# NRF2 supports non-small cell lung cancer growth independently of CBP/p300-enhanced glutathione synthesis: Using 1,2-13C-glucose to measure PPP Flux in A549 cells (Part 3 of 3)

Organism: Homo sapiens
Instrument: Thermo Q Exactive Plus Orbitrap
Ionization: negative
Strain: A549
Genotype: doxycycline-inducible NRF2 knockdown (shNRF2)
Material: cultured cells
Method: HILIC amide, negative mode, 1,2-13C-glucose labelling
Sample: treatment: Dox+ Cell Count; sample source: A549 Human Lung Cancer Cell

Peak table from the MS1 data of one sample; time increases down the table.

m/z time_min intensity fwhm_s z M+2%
559.121 4.49 3.5e5 1 - -
606.038 4.49 9.5e5 2 - -
196.022 4.49 9.0e5 2 - -
128.034 4.49 7.9e5 2 - -
801.088 4.49 6.8e5 3 - -
444.038 4.49 4.9e5 1 - -
111.019 4.49 4.6e5 2 - -
688.041 4.50 6.5e5 2 - -
469.358 4.50 5.4e5 7 - -
141.020 4.51 4.2e6 9 - -
305.196 4.51 1.3e6 6 - -
272.087 4.51 1.1e6 2 - -
387.047 4.51 9.5e5 8 - -
223.031 4.51 8.4e5 2 - -
390.034 4.51 8.3e5 3 - -
223.127 4.51 7.1e5 8 - -
372.998 4.51 5.2e5 3 - -
454.997 4.51 4.9e5 2 - -
305.042 4.52 1.6e6 9 - -
141.027 4.52 1.6e6 4 - -
387.273 4.52 1.0e6 7 - -
79.450 4.52 8.7e5 2 - -
68.781 4.52 4.7e5 3 - -
77.893 4.52 4.1e5 3 - -
127.047 4.52 5.9e5 8 - -
61.338 4.52 5.5e5 2 - -
308.031 4.52 5.5e5 11 - -
254.026 4.52 3.9e5 1 - -
60.019 4.52 3.3e5 2 - -
336.029 4.53 9.7e5 2 - -
106.041 4.53 7.1e5 3 - -
126.995 4.53 4.9e5 2 - -
649.010 4.53 4.1e5 2 - -
551.447 4.53 4.1e5 2 - -
231.060 4.53 3.3e6 2 - -
105.037 4.53 1.0e6 3 - -
172.022 4.53 2.2e6 3 - -
305.000 4.53 7.9e5 7 - -
258.071 4.54 2.5e6 2 - -
74.024 4.54 1.4e6 4 - -
